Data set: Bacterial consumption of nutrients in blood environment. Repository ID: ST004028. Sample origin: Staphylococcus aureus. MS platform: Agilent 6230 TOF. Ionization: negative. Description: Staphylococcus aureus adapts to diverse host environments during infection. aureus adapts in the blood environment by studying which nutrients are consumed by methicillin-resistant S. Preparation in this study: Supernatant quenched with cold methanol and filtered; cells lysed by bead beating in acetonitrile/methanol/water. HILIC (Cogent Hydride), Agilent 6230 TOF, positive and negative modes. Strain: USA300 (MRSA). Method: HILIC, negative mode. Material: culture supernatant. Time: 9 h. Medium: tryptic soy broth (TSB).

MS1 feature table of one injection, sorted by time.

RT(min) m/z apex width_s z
3.72 262.059 1.2e4 24 -
3.72 335.148 5.6e3 9 -
3.74 309.089 4.6e4 13 1
3.74 612.263 3.7e4 30 -
3.74 311.080 2.1e4 11 -
3.74 455.248 1.9e4 21 -
3.74 273.138 1.5e4 28 -
3.74 375.187 1.2e4 44 -
3.74 182.030 9.8e3 62 -
3.74 383.143 8.1e3 28 -
3.74 436.231 6.8e3 8 -
3.76 342.165 4.1e4 40 -
3.76 621.228 3.5e4 21 1
3.76 352.173 1.9e4 11 -
3.76 275.069 8.0e3 5 -
3.76 473.244 8.0e3 13 -
3.76 521.205 7.3e3 33 -
3.76 821.124 6.4e3 22 -
3.76 531.242 6.4e3 6 -
3.77 382.186 1.1e4 16 -
3.77 574.310 8.4e3 10 -
3.77 457.217 7.6e3 10 -
3.77 323.105 7.4e3 16 -
3.77 584.223 6.9e3 16 -
3.77 759.126 6.9e3 23 -
3.79 643.210 2.4e4 23 1
3.79 741.187 8.8e3 22 -
3.79 455.186 8.1e3 18 -
3.79 248.042 6.0e3 26 -
3.79 584.227 5.4e3 16 -
3.81 701.167 1.3e4 24 1
3.81 582.216 1.2e4 21 -
3.81 432.174 9.4e3 24 -
3.81 763.169 8.7e3 24 -
3.81 235.040 7.4e3 23 -
3.81 360.115 6.7e3 12 -
3.81 611.232 5.8e3 19 -
3.81 608.301 5.4e3 18 -
3.82 415.216 3.1e4 20 -
3.82 424.183 2.4e4 35 -
3.82 533.213 2.1e4 19 1
3.82 331.148 1.0e4 8 -
3.82 271.126 9.7e3 42 -
3.82 395.163 7.6e3 6 -
3.82 853.421 6.1e3 13 -
3.82 1069.493 5.4e3 11 -
3.84 817.445 2.3e4 17 1
3.84 652.296 1.3e4 22 -
3.84 421.133 1.2e4 9 -
3.84 422.128 1.1e4 29 -
3.84 639.170 8.7e3 22 -
3.84 375.102 8.0e3 27 -
3.84 497.229 7.2e3 20 -
3.86 581.210 3.9e4 23 -
3.86 317.108 8.0e3 21 -
3.86 626.277 6.4e3 38 -
3.87 583.209 2.0e4 26 -
3.87 723.366 1.6e4 22 -
3.87 591.240 1.4e4 25 -
3.87 225.010 1.3e4 17 -
3.87 432.179 9.4e3 12 -
3.87 371.149 7.2e3 5 -
3.87 641.166 6.5e3 21 -
3.87 347.119 5.4e3 14 -
3.87 515.222 5.4e3 15 -
3.89 464.155 1.8e4 18 -
3.89 298.073 1.4e4 11 -
3.89 445.190 1.3e4 29 -
3.89 451.218 1.2e4 10 -
3.89 457.233 8.3e3 9 -
3.89 487.218 7.4e3 20 -
3.89 403.158 6.4e3 18 -
3.89 443.210 6.4e3 6 -
3.89 522.319 5.6e3 44 -
3.91 289.135 2.2e4 30 -
3.91 329.141 2.2e4 10 -
3.91 327.116 1.2e4 39 -
3.91 405.118 8.7e3 10 -
3.91 649.199 7.1e3 23 -
3.91 189.034 7.0e3 16 -
3.91 491.241 7.0e3 11 -
3.91 711.256 6.2e3 12 -
3.91 514.234 6.0e3 11 -
3.92 496.303 1.0e4 18 -
3.92 324.103 1.0e4 19 -
3.92 419.199 9.8e3 12 -
3.92 476.245 6.6e3 12 -
3.92 592.260 6.5e3 19 -
3.92 510.247 6.2e3 8 -
3.92 320.119 5.3e3 9 -
3.94 354.129 8.3e3 13 -
3.94 466.154 8.0e3 23 -
3.94 416.216 8.0e3 12 -
3.94 659.228 7.2e3 22 -
3.94 240.086 5.8e3 10 -
3.94 478.210 5.3e3 11 -
3.96 325.115 2.2e4 26 -
3.96 102.956 2.1e4 96 -
3.96 322.130 1.5e4 6 -
3.96 374.193 1.4e4 7 -
3.96 421.175 1.3e4 9 -
3.96 428.182 1.2e4 7 -
3.96 511.266 1.1e4 14 -
3.96 468.207 1.0e4 10 -
3.96 236.091 9.5e3 25 -
3.96 498.316 7.6e3 36 -
3.96 326.113 7.5e3 16 -
3.96 724.371 7.1e3 17 -
3.96 494.176 6.1e3 15 -
3.96 555.251 5.7e3 13 -
3.96 601.248 5.6e3 24 -
3.96 530.240 5.4e3 16 -
3.97 315.109 1.5e4 7 -
3.97 376.186 1.3e4 9 -
3.97 315.151 1.2e4 19 -
3.97 409.183 9.2e3 19 -
3.97 427.204 8.6e3 13 -
3.97 542.147 8.2e3 17 -
3.97 473.248 7.5e3 9 -
3.99 247.097 9.7e3 13 -
3.99 430.201 7.9e3 7 -
3.99 299.086 7.1e3 16 -
3.99 316.115 6.7e3 13 -
3.99 197.962 5.4e3 18 -
4.01 353.143 2.6e4 17 -
4.01 334.152 2.4e4 53 -
4.01 307.102 1.8e4 12 -
4.01 598.515 1.5e4 63 -
4.01 422.189 1.1e4 32 -
4.01 403.165 9.4e3 8 -
4.01 303.144 9.3e3 9 -
4.01 288.065 9.0e3 8 -
4.01 240.089 6.8e3 23 -
4.01 508.239 6.2e3 13 -
4.02 475.254 1.8e4 6 -
4.02 481.255 9.7e3 11 -
4.02 500.192 9.2e3 12 -
4.02 501.228 7.7e3 47 -
4.02 154.970 7.7e3 46 -
4.02 319.113 6.8e3 6 -
4.02 347.116 6.1e3 11 -
4.02 626.547 5.5e3 51 -
4.02 298.172 5.4e3 27 -
4.04 225.060 4.7e4 14 1
4.04 218.036 1.9e4 29 -
4.04 315.129 1.5e4 11 -
4.04 371.145 8.6e3 13 -
4.04 174.986 6.5e3 42 -
4.04 582.229 6.3e3 5 -
4.04 510.240 6.3e3 16 -
4.04 724.383 6.3e3 8 -
4.04 432.186 6.0e3 18 -
4.06 119.035 3.6e4 118 -
4.06 331.152 1.5e4 11 -
4.06 243.056 8.9e3 13 -
4.06 502.234 6.5e3 21 -
4.06 503.244 5.4e3 13 -
4.06 222.914 5.3e3 52 -
4.07 773.244 1.1e4 25 -
4.07 1021.611 6.8e3 17 -
4.09 305.083 2.4e4 13 -
4.09 165.021 2.2e4 98 -
4.09 415.209 2.1e4 10 -
4.09 450.142 1.7e4 50 -
4.09 694.272 9.5e3 70 -
4.09 627.556 6.1e3 55 -
4.09 460.174 5.8e3 11 -
4.11 355.090 3.8e4 12 -
4.11 241.092 2.3e4 12 -
4.11 322.137 2.3e4 7 -
4.11 294.101 1.2e4 8 -
4.11 401.162 1.0e4 18 -
4.11 300.047 7.5e3 11 -
4.11 795.223 6.5e3 13 -
4.12 419.200 1.2e4 9 -
4.12 345.182 7.2e3 5 -
4.12 508.247 6.3e3 15 -
4.14 384.161 1.9e4 59 -
4.14 403.174 9.9e3 11 -
4.14 244.039 6.5e3 22 -
4.14 332.120 5.6e3 8 -
4.14 566.281 5.4e3 23 -
4.14 468.271 5.3e3 16 -
4.16 495.300 2.9e4 83 -
4.16 599.526 2.1e4 69 -
4.16 427.211 9.8e3 6 -
4.16 452.139 9.2e3 20 -
4.16 269.060 9.1e3 14 -
4.16 468.205 8.4e3 16 -
4.16 147.027 5.6e3 18 -
4.16 420.201 5.6e3 10 -
4.16 783.394 5.5e3 8 -
4.17 571.496 4.6e4 73 1
4.17 292.149 4.0e4 60 -
4.17 206.055 3.9e4 23 1
4.17 365.198 3.2e4 44 -
4.17 471.275 2.9e4 55 -
4.17 417.123 1.6e4 17 -
4.17 541.255 1.6e4 57 -
4.17 406.195 1.5e4 60 -
